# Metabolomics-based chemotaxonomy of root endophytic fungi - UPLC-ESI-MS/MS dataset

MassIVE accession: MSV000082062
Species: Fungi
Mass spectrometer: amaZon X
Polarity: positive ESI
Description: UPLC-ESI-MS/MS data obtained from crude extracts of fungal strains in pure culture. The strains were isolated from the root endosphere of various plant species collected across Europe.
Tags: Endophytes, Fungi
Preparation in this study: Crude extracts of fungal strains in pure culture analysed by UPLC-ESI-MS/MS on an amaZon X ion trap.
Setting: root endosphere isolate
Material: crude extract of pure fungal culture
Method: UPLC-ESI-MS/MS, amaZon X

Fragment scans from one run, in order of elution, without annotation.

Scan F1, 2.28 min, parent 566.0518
MZ	Abund
262.946	0.484
292.954	0.093
308.985	0.091
324.909	0.089
354.872	0.261
355.882	0.082
485.054	0.313
485.959	0.568
487.054	0.076
488.012	0.274
499.993	0.076
502.032	0.109
503.070	0.280
503.987	1.000
504.885	0.229
505.159	0.089
507.152	0.129
517.951	0.088
519.941	0.078
520.985	0.084
529.052	0.152
530.018	0.245
531.030	0.077
545.575	0.107
545.993	0.285
547.008	0.628
547.977	0.770
549.015	0.080

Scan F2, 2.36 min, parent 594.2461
MZ	Abund
289.917	0.054
295.915	0.020
307.951	0.062
323.903	0.050
469.928	1.000
470.949	0.167
471.908	0.082
483.972	0.080
484.984	0.027
486.002	0.045
487.946	0.045
488.717	0.024
495.948	0.073
497.996	0.046
502.000	0.182
513.963	0.100
514.850	0.025
515.925	0.031
527.977	0.021
531.949	0.039
532.985	0.021
539.987	0.046
545.937	0.057
558.103	0.048
559.039	0.042
574.027	0.026
576.038	0.082
576.982	0.020

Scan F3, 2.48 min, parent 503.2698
MZ	Abund
209.022	0.048
233.896	0.019
261.107	0.023
262.907	1.000
263.949	0.133
336.147	0.054
347.844	0.028
356.834	0.048
371.053	0.036
402.779	0.063
420.903	0.036
429.084	0.032
439.866	0.019
440.928	0.020
444.070	0.023
455.780	0.040
455.954	0.019
457.897	0.048
459.053	0.024
460.897	0.043
464.880	0.092
465.711	0.052
467.084	0.042
482.884	0.056
483.868	0.043
484.840	0.029
485.874	0.122
501.522	0.042

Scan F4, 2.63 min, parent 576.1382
MZ	Abund
234.990	0.087
297.991	0.082
305.984	0.091
306.960	0.376
431.866	0.085
445.981	0.088
479.142	0.079
479.950	0.079
495.970	0.232
496.946	0.094
497.923	0.258
511.044	0.119
513.334	0.084
513.970	0.076
514.954	0.159
515.880	0.094
527.887	0.095
528.053	0.129
537.086	0.096
538.955	0.109
540.019	0.118
540.937	0.134
547.076	0.082
555.974	0.104
556.921	0.101
557.208	0.168
558.039	1.000
559.041	0.594

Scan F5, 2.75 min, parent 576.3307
MZ	Abund
218.984	0.092
262.878	0.065
288.921	0.342
289.942	0.124
290.979	0.129
291.853	0.061
292.993	0.260
306.908	1.000
307.967	0.130
308.918	0.061
317.739	0.102
317.973	0.135
411.917	0.078
443.076	0.085
495.911	0.054
501.022	0.137
507.885	0.063
512.836	0.060
516.993	0.057
533.087	0.076
538.940	0.115
546.060	0.065
546.962	0.054
555.868	0.054
557.927	0.074
558.155	0.094
558.994	0.181
574.122	0.111

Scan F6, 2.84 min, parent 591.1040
MZ	Abund
248.897	0.125
291.022	0.120
302.835	0.191
306.919	1.000
338.880	0.115
341.365	0.122
357.053	0.127
364.962	0.123
366.957	0.140
375.805	0.219
381.752	0.364
388.966	0.142
396.991	0.221
425.687	0.119
448.948	0.264
470.678	0.114
479.412	0.108
494.865	0.114
516.992	0.115
531.022	0.129
532.022	0.115
534.990	0.196
536.273	0.131
544.179	0.119
545.901	0.169
549.147	0.125
571.220	0.499
572.234	0.504

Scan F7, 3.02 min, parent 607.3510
MZ	Abund
310.060	1.000
323.837	0.401
337.772	0.392
338.899	0.642
362.897	0.362
363.848	0.371
383.869	0.552
413.959	0.347
472.085	0.375
496.368	0.394
497.026	0.979
506.995	0.541
509.992	0.450
515.303	0.405
533.059	0.369
538.334	0.403
539.116	0.623
541.098	0.361
544.964	0.747
546.149	0.340
550.999	0.657
552.959	0.516
561.965	0.566
570.013	0.443
587.148	0.889
588.178	0.371
589.050	0.507
589.264	0.405

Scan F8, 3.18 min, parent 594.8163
MZ	Abund
246.894	0.130
292.960	0.110
307.011	0.152
308.964	1.000
309.993	0.068
335.089	0.073
385.835	0.087
437.366	0.118
445.897	0.077
462.066	0.086
474.897	0.100
504.949	0.100
508.557	0.067
515.996	0.078
517.121	0.069
530.046	0.107
532.710	0.085
539.944	0.117
547.121	0.104
548.999	0.071
558.037	0.139
558.931	0.141
562.935	0.067
569.982	0.124
574.896	0.188
575.117	0.125
576.024	0.172
577.011	0.118

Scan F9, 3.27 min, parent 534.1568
MZ	Abund
175.038	0.087
205.003	0.152
308.879	0.087
335.875	0.099
347.928	0.081
408.898	0.096
426.925	1.000
427.945	0.320
437.921	0.172
445.944	0.170
455.951	0.209
457.000	0.132
459.970	0.098
461.906	0.116
471.988	0.245
472.854	0.122
479.932	0.235
490.019	0.677
491.067	0.196
497.983	0.274
498.588	0.150
498.991	0.232
502.948	0.105
503.907	0.099
513.867	0.174
514.928	0.234
515.957	0.566
516.942	0.159

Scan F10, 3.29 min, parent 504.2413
MZ	Abund
251.209	0.183
261.835	0.166
262.899	0.540
280.866	0.198
291.953	0.164
396.772	0.152
410.924	0.154
412.842	0.293
424.358	0.140
426.852	0.688
427.823	0.239
439.917	0.241
440.961	0.212
441.946	0.750
442.973	0.423
456.873	0.158
457.977	0.219
458.985	0.205
462.356	0.181
465.995	0.160
466.702	0.149
467.958	0.520
469.046	0.413
473.854	0.203
483.907	0.389
484.952	0.236
485.993	1.000
486.961	0.914

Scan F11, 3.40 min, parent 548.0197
MZ	Abund
278.926	0.212
291.043	0.175
292.981	0.137
337.991	0.152
355.053	0.118
457.013	0.175
466.905	0.180
468.880	0.179
471.904	0.112
474.050	0.158
476.036	0.167
483.900	0.134
485.979	0.334
491.945	0.205
499.961	0.208
500.787	0.186
501.090	0.149
501.978	0.388
503.137	0.209
511.256	0.126
511.934	0.244
512.474	0.127
519.041	0.151
527.588	0.149
528.070	0.597
528.955	1.000
530.014	0.363
530.996	0.125

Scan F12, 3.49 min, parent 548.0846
MZ	Abund
192.090	0.243
237.959	0.220
278.964	0.487
290.959	0.224
336.003	0.262
337.963	0.300
338.243	0.171
406.866	0.217
412.129	0.245
428.930	0.239
434.011	0.216
438.681	0.175
446.018	0.224
446.895	0.186
468.940	0.172
485.873	0.179
487.987	0.243
499.998	0.498
500.943	0.209
501.999	0.230
503.937	0.219
510.052	0.307
517.002	0.433
518.037	0.796
528.067	0.462
528.953	0.504
530.043	1.000
531.069	0.209

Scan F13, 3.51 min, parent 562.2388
MZ	Abund
290.898	0.285
291.086	0.248
292.030	0.208
293.045	0.877
334.006	0.560
335.997	0.548
384.866	0.279
433.945	0.336
439.897	0.345
467.071	0.232
473.018	0.295
473.996	0.219
491.117	0.227
494.837	0.368
499.968	0.286
500.949	0.223
502.035	0.302
502.964	0.212
520.711	0.216
529.073	0.236
531.102	0.285
532.024	1.000
541.993	0.613
542.965	0.458
543.904	0.541
544.175	0.470
544.797	0.298
545.133	0.538

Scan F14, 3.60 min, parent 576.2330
MZ	Abund
209.990	0.238
294.834	0.275
306.836	0.313
310.866	0.277
333.997	0.259
336.943	0.260
351.897	0.239
407.040	0.243
436.834	0.232
449.890	0.231
467.946	0.333
471.116	0.281
472.983	0.230
503.084	0.234
513.096	0.405
514.017	0.284
514.999	1.000
516.074	0.634
523.046	0.243
537.931	0.222
538.491	0.226
539.980	0.373
541.053	0.249
555.651	0.282
556.012	0.975
556.901	0.865
558.101	0.448
559.042	0.693

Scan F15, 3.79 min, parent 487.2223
MZ	Abund
145.016	0.087
159.068	0.085
175.022	0.126
176.988	0.075
187.056	0.099
188.995	0.114
190.985	0.097
193.002	0.132
208.950	0.226
215.040	0.525
216.010	0.096
217.024	0.267
217.988	0.062
219.049	0.089
232.996	0.605
235.002	1.000
235.942	0.063
253.035	0.061
258.967	0.125
260.980	0.071
276.978	0.066
292.979	0.062
408.984	0.131
445.092	0.063
451.029	0.344
467.079	0.072
469.041	0.817
470.053	0.181

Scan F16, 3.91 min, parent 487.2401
MZ	Abund
206.959	0.125
235.241	0.116
237.025	0.152
244.922	1.000
254.866	0.140
260.983	0.122
262.939	0.182
263.905	0.116
264.920	0.276
340.834	0.155
345.022	0.093
360.868	0.110
404.898	0.119
407.037	0.102
410.845	0.139
425.889	0.215
437.821	0.158
440.702	0.321
440.992	0.107
441.859	0.278
444.866	0.102
447.879	0.240
451.481	0.096
453.103	0.133
456.959	0.118
458.119	0.105
467.826	0.128
468.838	0.128

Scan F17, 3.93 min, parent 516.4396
MZ	Abund
223.028	0.048
244.957	0.424
290.053	0.047
291.875	0.053
292.910	0.072
293.867	0.041
295.001	1.000
306.865	0.036
381.865	0.042
391.178	0.038
402.921	0.042
415.053	0.040
450.855	0.040
452.897	0.042
454.909	0.077
455.778	0.041
456.967	0.038
467.834	0.038
468.915	0.078
469.975	0.050
470.950	0.053
471.985	0.047
485.044	0.064
495.936	0.076
496.981	0.138
497.966	0.120
499.047	0.119
499.834	0.054

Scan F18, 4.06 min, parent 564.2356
MZ	Abund
217.946	0.305
278.968	0.245
290.826	0.186
310.897	0.245
321.958	0.667
471.710	0.413
475.044	0.318
489.023	0.277
501.948	0.227
503.060	0.347
514.969	0.246
515.963	0.649
516.959	0.234
518.083	0.390
519.867	0.187
525.998	0.327
529.008	0.256
533.944	0.213
534.977	0.200
544.024	0.982
544.465	0.201
544.845	0.259
545.091	0.405
545.647	0.377
546.047	1.000
546.972	0.618
547.171	0.490
564.233	0.301

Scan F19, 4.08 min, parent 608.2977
MZ	Abund
309.021	0.194
321.926	1.000
322.963	0.407
365.840	0.219
419.168	0.208
447.837	0.237
462.036	0.200
462.967	0.200
464.133	0.392
488.053	0.201
517.913	0.219
543.155	0.327
547.141	0.215
559.098	0.485
560.089	0.553
571.183	0.199
573.968	0.198
577.080	0.194
577.274	0.308
578.968	0.215
588.129	0.476
588.825	0.434
589.056	0.231
589.833	0.493
590.160	0.282
590.906	0.394
591.258	0.654
592.221	0.634

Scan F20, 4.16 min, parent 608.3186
MZ	Abund
178.897	0.246
293.960	0.547
306.922	0.522
322.016	0.365
332.991	0.259
350.951	0.238
382.178	0.212
382.985	0.247
412.803	0.399
419.712	0.299
484.897	0.208
491.209	0.357
492.006	0.283
504.921	0.275
518.147	0.238
535.897	0.482
541.039	0.402
545.957	0.489
547.930	0.276
557.990	0.321
559.414	0.448
560.018	0.333
565.081	0.209
570.908	0.376
577.115	0.422
587.999	0.467
589.018	0.564
591.131	1.000

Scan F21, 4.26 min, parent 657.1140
MZ	Abund
272.912	0.050
304.946	0.063
322.991	0.043
398.023	0.051
403.034	0.047
405.982	0.216
432.958	0.043
477.970	0.043
486.104	0.064
487.052	0.055
503.988	0.105
518.022	0.076
522.960	0.044
535.034	0.055
551.135	0.050
582.053	0.044
591.095	0.042
612.191	0.076
614.128	0.069
618.210	0.042
619.146	0.099
621.080	0.333
622.073	0.127
626.107	0.054
637.044	0.100
638.069	0.123
639.124	1.000
640.106	0.146

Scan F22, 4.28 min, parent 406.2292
MZ	Abund
190.928	0.035
194.896	0.030
209.116	0.092
216.147	0.038
233.803	0.039
243.990	0.035
261.020	0.032
285.875	0.082
314.866	0.132
315.969	1.000
317.021	0.030
317.960	0.056
320.803	0.042
328.989	0.026
332.897	0.127
334.088	0.063
345.895	0.018
346.098	0.043
348.023	0.028
357.885	0.049
361.051	0.076
376.879	0.021
385.898	0.070
386.929	0.104
387.655	0.086
387.960	0.224
388.910	0.156
389.076	0.114

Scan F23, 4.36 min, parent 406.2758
MZ	Abund
226.022	0.019
243.974	0.123
244.089	0.018
244.896	0.015
272.928	0.025
285.897	0.044
315.979	1.000
316.395	0.015
317.027	0.146
318.053	0.063
322.772	0.023
327.913	0.063
330.772	0.039
333.983	0.042
334.776	0.049
340.760	0.028
342.031	0.021
345.936	0.072
346.109	0.045
348.121	0.018
372.080	0.056
374.903	0.023
376.085	0.037
376.985	0.018
385.772	0.025
385.963	0.038
387.086	0.067
388.003	0.288

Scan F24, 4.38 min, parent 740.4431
MZ	Abund
300.925	0.264
333.023	0.222
370.897	0.162
391.974	0.183
393.710	0.208
418.837	0.192
426.859	0.227
427.953	0.165
428.994	0.291
430.942	0.852
434.930	0.191
459.913	0.189
527.972	0.227
546.710	0.261
576.772	0.207
592.173	0.318
631.072	0.390
632.135	0.356
633.116	0.234
635.388	0.216
650.124	0.160
658.082	0.231
684.957	0.392
704.051	0.336
720.040	0.466
720.913	0.255
722.364	0.265
723.282	1.000

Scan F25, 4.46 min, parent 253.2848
MZ	Abund
125.014	0.011
135.010	0.036
147.053	0.020
150.052	0.021
178.988	0.088
180.054	0.204
180.234	0.039
181.044	0.701
192.930	0.037
209.115	0.021
222.989	1.000
223.990	0.108
235.052	0.055

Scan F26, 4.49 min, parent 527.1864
MZ	Abund
243.959	0.114
244.938	0.054
256.971	0.037
274.994	1.000
276.018	0.125
280.949	0.044
298.865	0.050
301.087	0.046
313.838	0.060
355.260	0.038
365.678	0.079
391.884	0.039
395.960	0.036
436.844	0.154
442.996	0.051
445.867	0.052
455.156	0.046
456.900	0.037
469.054	0.044
473.991	0.071
474.897	0.037
480.976	0.128
491.027	0.045
499.116	0.037
506.979	0.045
507.995	0.060
509.015	0.092
509.934	0.037

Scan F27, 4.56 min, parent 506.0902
MZ	Abund
278.991	0.120
280.946	0.049
412.987	0.217
413.991	0.147
414.965	0.038
423.000	0.057
426.103	0.040
430.002	0.059
430.978	0.060
438.947	0.036
440.010	0.170
440.998	0.804
441.990	0.523
442.965	0.121
451.966	0.072
455.057	0.041
458.014	0.130
459.028	0.153
459.991	0.071
469.029	0.207
470.045	0.434
471.050	0.250
476.064	0.293
477.084	0.101
486.059	0.111
487.093	0.089
488.055	1.000
489.056	0.410

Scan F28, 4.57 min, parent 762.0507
MZ	Abund
383.044	0.030
402.920	0.019
408.964	0.025
421.059	0.021
428.038	0.019
433.933	0.079
444.980	0.018
456.053	0.118
472.112	0.031
474.030	0.469
488.078	0.028
489.123	0.019
490.081	0.068
492.064	0.194
502.028	0.028
503.134	0.024
504.082	0.081
505.121	0.054
506.070	1.000
507.179	0.034
518.026	0.073
520.007	0.023
533.071	0.022
534.083	0.210
535.088	0.085
536.036	0.495
536.618	0.028
616.376	0.026

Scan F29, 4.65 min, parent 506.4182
MZ	Abund
250.908	0.177
264.913	0.230
278.949	0.350
280.965	0.223
307.866	0.153
310.856	0.196
311.966	0.173
316.385	0.205
372.015	0.154
402.821	0.140
431.010	0.130
440.985	0.478
441.992	0.537
442.902	0.165
444.894	0.150
458.071	0.282
458.920	0.190
462.972	0.160
468.881	0.131
469.938	0.208
470.489	0.188
470.964	0.357
475.987	0.371
477.098	0.303
486.043	0.411
486.863	0.146
488.070	1.000
488.994	0.483

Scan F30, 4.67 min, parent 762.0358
MZ	Abund
446.013	0.155
473.992	0.397
491.993	0.263
492.915	0.115
504.105	0.281
506.073	0.639
517.018	0.111
517.944	0.270
520.034	0.199
521.999	0.204
534.045	1.000
534.279	0.116
535.026	0.387
535.485	0.231
536.098	0.446
539.903	0.186
559.308	0.117
606.193	0.202
609.116	0.109
616.383	0.218
696.930	0.211
713.897	0.165
724.151	0.138
742.115	0.264
743.160	0.396
744.083	0.133
759.387	0.379
760.381	0.242

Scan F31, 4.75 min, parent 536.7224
MZ	Abund
260.942	0.088
278.952	1.000
279.967	0.094
280.948	0.145
294.963	0.272
329.000	0.070
382.931	0.133
407.886	0.096
432.956	0.105
433.863	0.148
434.842	0.082
435.074	0.099
445.923	0.098
462.907	0.126
464.028	0.107
472.982	0.076
474.040	0.092
474.787	0.095
489.091	0.094
490.004	0.085
491.061	0.209
492.015	0.094
505.047	0.117
506.049	0.211
507.018	0.119
517.044	0.237
517.968	0.347
519.038	0.417

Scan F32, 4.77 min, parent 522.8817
MZ	Abund
261.126	0.294
263.006	0.318
264.875	0.240
267.049	0.166
267.856	0.234
276.927	0.186
278.970	1.000
279.934	0.274
284.970	0.201
286.916	0.197
383.056	0.184
406.937	0.180
423.935	0.164
437.930	0.192
449.989	0.227
450.159	0.220
450.958	0.214
462.044	0.185
473.988	0.167
476.133	0.192
485.991	0.159
490.975	0.362
492.059	0.156
494.006	0.180
503.026	0.884
504.031	0.954
504.935	0.463
505.958	0.186

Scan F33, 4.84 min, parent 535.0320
MZ	Abund
262.819	0.270
274.955	0.194
276.920	0.264
278.973	0.217
280.955	0.382
294.949	0.333
312.793	0.242
343.113	0.254
377.046	0.405
404.803	0.282
419.909	0.522
431.868	0.212
461.996	0.537
470.018	0.194
470.915	0.200
486.036	0.207
486.980	0.247
488.917	0.217
498.091	0.417
499.754	0.197
503.111	0.286
504.016	0.246
505.991	0.254
514.980	1.000
516.007	0.859
516.191	0.369
516.999	0.818
517.961	0.418

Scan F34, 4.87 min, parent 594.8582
MZ	Abund
307.980	0.210
325.850	0.158
333.940	0.298
351.822	0.156
422.922	0.159
423.892	0.150
433.932	0.243
435.761	0.194
437.918	0.577
445.955	0.169
453.967	0.667
454.831	0.179
455.036	0.246
462.917	0.317
463.867	1.000
464.897	0.323
522.138	0.211
533.111	0.175
547.090	0.231
558.088	0.143
561.078	0.150
562.003	0.156
563.033	0.163
564.053	0.831
574.968	0.314
576.088	0.352
577.047	0.786
578.089	0.158

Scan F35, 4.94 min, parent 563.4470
MZ	Abund
292.960	0.136
293.957	0.106
323.901	0.236
341.874	0.233
361.921	0.111
389.020	0.096
389.879	0.107
405.922	0.277
406.978	0.198
415.894	0.788
422.979	0.156
430.885	0.143
431.894	0.754
432.956	0.684
433.877	0.302
449.847	0.123
461.978	0.130
513.986	0.172
515.906	0.107
518.054	0.202
527.986	0.206
532.060	0.647
533.104	0.400
534.150	0.215
543.035	0.231
544.062	0.347
545.044	0.284
546.051	1.000

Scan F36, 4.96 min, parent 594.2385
MZ	Abund
307.850	0.311
323.836	0.490
333.884	0.204
420.820	0.181
423.908	0.381
438.921	0.228
452.948	0.206
453.995	0.630
459.064	0.253
463.905	1.000
464.872	0.202
502.207	0.179
519.103	0.222
522.955	0.298
530.004	0.417
531.045	0.204
531.972	0.198
548.051	0.367
548.970	0.221
561.069	0.218
563.965	0.720
565.016	0.288
574.009	0.685
574.936	0.407
575.071	0.209
575.410	0.184
576.071	0.490
577.076	0.384

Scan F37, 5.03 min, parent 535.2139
MZ	Abund
195.067	0.053
210.877	0.094
263.012	0.157
294.945	0.609
295.900	0.049
300.997	0.075
313.289	0.070
314.105	0.060
336.964	0.057
340.003	0.063
378.956	0.127
394.924	0.079
404.928	0.092
413.914	0.081
422.948	0.315
423.986	0.055
431.947	0.079
470.052	0.071
488.047	0.050
489.067	0.055
497.998	1.000
498.988	0.529
499.980	0.103
505.118	0.051
515.047	0.347
516.007	0.918
517.021	0.388
517.967	0.131

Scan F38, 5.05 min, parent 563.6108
MZ	Abund
254.921	0.187
279.773	0.126
287.970	0.302
291.007	0.108
296.969	0.490
298.054	0.123
299.099	0.140
321.838	0.264
323.919	0.174
330.949	0.153
336.849	0.177
339.827	0.224
341.846	0.111
409.019	0.136
415.828	0.662
431.824	0.243
448.931	0.108
489.929	0.136
501.069	0.135
516.016	0.410
528.024	0.287
533.963	0.138
543.132	0.263
544.020	0.727
544.781	0.208
545.017	0.348
545.997	1.000
547.005	0.117

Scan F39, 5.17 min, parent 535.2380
MZ	Abund
263.002	0.166
292.964	0.260
293.888	0.276
294.897	0.344
295.886	0.088
311.948	0.397
312.878	0.156
313.930	0.088
314.970	0.111
340.168	0.101
379.005	0.094
409.929	0.618
410.988	0.255
422.934	0.271
462.965	0.116
474.040	0.113
487.034	0.108
488.009	0.198
488.977	0.211
498.002	0.891
499.000	0.288
507.026	0.115
515.018	0.526
515.526	0.205
516.020	1.000
516.476	0.139
517.023	0.973
517.982	0.239

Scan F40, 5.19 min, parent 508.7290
MZ	Abund
239.007	0.096
284.958	0.070
285.897	0.204
294.725	0.052
294.953	0.112
316.956	0.049
365.949	0.103
366.881	0.051
372.938	0.057
383.917	0.156
384.840	0.077
417.015	0.110
417.931	0.071
430.014	0.068
434.883	0.069
435.941	0.096
447.047	0.081
447.951	0.049
459.994	0.139
460.949	0.074
470.952	0.114
472.025	0.258
473.016	0.080
489.061	0.627
489.990	0.777
490.459	0.118
490.971	1.000
492.098	0.070

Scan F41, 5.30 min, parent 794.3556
MZ	Abund
408.878	0.132
497.046	0.146
498.019	0.202
509.973	0.118
525.010	0.139
526.012	1.000
538.105	0.241
544.041	0.177
544.849	0.163
545.057	0.130
545.546	0.129
547.088	0.119
553.097	0.154
554.021	0.230
558.131	0.281
559.094	0.307
559.931	0.124
563.950	0.233
565.052	0.160
566.061	0.440
568.088	0.129
574.213	0.162
574.722	0.252
607.294	0.157
639.643	0.165
774.296	0.175
775.089	0.122
776.209	0.494

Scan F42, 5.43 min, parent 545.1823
MZ	Abund
291.930	0.090
296.858	0.119
304.950	0.100
315.020	0.073
321.968	0.124
331.043	0.141
427.211	0.070
430.027	0.084
454.051	0.088
454.773	0.078
461.870	0.084
470.943	0.129
471.963	0.187
483.049	0.109
496.786	0.081
497.081	0.179
498.034	0.365
498.962	0.070
506.550	0.099
507.993	0.111
508.994	0.152
509.988	0.140
515.016	0.123
525.049	0.390
525.388	0.074
526.047	0.826
527.039	1.000
528.016	0.394

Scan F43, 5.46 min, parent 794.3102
MZ	Abund
447.149	0.346
458.953	0.413
473.865	0.376
484.904	0.351
498.011	0.465
505.086	0.387
506.908	0.365
521.917	0.422
523.044	0.462
525.909	0.435
551.998	0.481
552.865	1.000
554.121	0.809
558.966	0.671
570.044	0.366
621.993	0.490
658.203	0.633
732.121	0.465
732.281	0.388
744.259	0.680
745.106	0.421
758.117	0.519
761.195	0.518
765.130	0.370
773.671	0.667
774.151	0.995
775.175	0.756
776.247	0.649

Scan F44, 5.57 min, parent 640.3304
MZ	Abund
259.960	0.092
269.958	0.091
287.939	0.116
317.940	0.974
318.958	0.247
330.014	0.084
335.971	0.310
348.028	0.131
353.968	0.122
371.939	0.360
372.917	0.135
389.927	1.000
390.963	0.531
464.009	0.075
490.010	0.128
532.020	0.099
544.121	0.234
550.055	0.119
562.119	0.218
568.122	0.531
569.146	0.146
586.155	0.133
604.119	0.164
605.126	0.097
620.138	0.213
621.115	0.193
622.169	0.482
623.185	0.160

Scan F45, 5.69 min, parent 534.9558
MZ	Abund
195.081	0.043
294.922	0.351
313.103	0.042
314.794	0.065
317.861	0.042
340.098	0.046
340.822	0.044
377.017	0.045
378.975	0.096
394.898	0.044
405.030	0.042
413.893	0.064
416.887	0.091
421.979	0.064
422.946	0.164
456.039	0.040
471.073	0.066
472.965	0.063
490.997	0.046
497.011	0.134
498.033	0.984
499.007	0.441
514.123	0.041
514.683	0.049
515.036	0.663
515.974	1.000
517.024	0.517
518.026	0.051

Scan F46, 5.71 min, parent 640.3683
MZ	Abund
192.866	0.260
307.963	0.193
317.938	0.571
342.821	0.199
387.919	0.216
388.805	0.197
393.778	0.215
403.925	0.192
404.276	0.239
414.978	0.223
417.944	0.264
512.946	0.222
544.083	0.212
556.969	0.254
557.991	0.210
566.006	0.315
567.023	0.310
568.049	0.527
573.164	0.229
595.034	0.356
596.164	0.198
607.997	0.223
616.241	0.226
620.137	1.000
620.964	0.424
621.170	0.404
622.027	0.960
623.128	0.509

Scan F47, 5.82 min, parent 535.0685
MZ	Abund
258.948	0.057
289.872	0.063
294.878	0.056
295.871	0.051
299.015	0.091
300.930	0.071
359.017	0.070
377.028	0.086
378.952	0.068
420.981	0.061
422.985	0.091
437.054	0.077
444.929	0.151
462.982	0.608
463.898	0.112
498.001	0.334
499.016	0.343
499.967	0.068
503.026	0.102
504.012	0.181
505.065	0.090
506.031	0.086
507.003	0.104
515.073	0.568
516.067	0.600
517.044	1.000
517.450	0.070
518.056	0.345

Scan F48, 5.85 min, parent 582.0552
MZ	Abund
262.870	0.053
275.810	0.033
276.913	0.058
277.974	0.039
311.987	0.089
312.905	0.038
329.954	0.036
331.858	0.261
332.844	0.075
347.836	0.040
349.854	1.000
350.845	0.150
369.292	0.036
370.210	0.042
371.104	0.032
383.251	0.035
403.907	0.099
480.986	0.045
498.991	0.069
509.088	0.077
536.015	0.102
536.933	0.038
546.054	0.035
550.056	0.059
562.126	0.082
563.117	0.070
564.103	0.158
565.214	0.046

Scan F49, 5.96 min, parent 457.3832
MZ	Abund
216.928	0.029
220.053	0.022
237.928	0.023
298.919	0.017
301.866	0.017
305.084	0.015
306.013	0.040
340.930	0.019
358.992	0.089
373.004	0.031
374.964	0.017
383.956	0.015
384.947	0.182
386.087	0.086
396.972	0.030
400.829	0.016
411.135	0.038
412.012	0.018
415.049	0.023
420.690	0.040
421.003	0.273
421.905	0.061
422.063	0.037
428.933	0.015
436.965	0.070
437.974	0.048
439.017	1.000
440.018	0.247

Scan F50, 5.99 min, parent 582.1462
MZ	Abund
294.834	0.117
311.957	0.593
314.978	0.469
316.001	0.160
329.903	0.106
346.855	0.203
370.021	0.253
381.967	0.138
463.964	0.219
471.847	0.128
495.982	0.103
498.769	0.127
499.158	0.152
500.953	0.119
502.095	0.101
503.023	0.155
508.077	0.175
508.900	0.105
535.048	0.282
536.975	0.154
545.993	0.114
552.046	0.106
562.009	0.370
562.202	0.112
563.084	1.000
563.965	0.221
564.261	0.200
565.074	0.205

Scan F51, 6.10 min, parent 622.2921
MZ	Abund
233.010	0.092
241.990	0.066
313.931	0.115
353.942	0.195
369.110	0.101
371.951	0.610
372.993	0.185
378.929	0.145
389.930	0.085
408.885	0.068
419.064	0.076
533.131	0.135
535.040	0.092
536.137	0.144
540.059	0.069
544.147	0.220
548.024	0.076
549.054	0.065
550.044	0.227
551.040	0.192
568.025	0.086
577.099	0.103
586.147	0.254
592.134	0.066
602.187	1.000
603.157	0.608
604.173	0.856
605.101	0.395
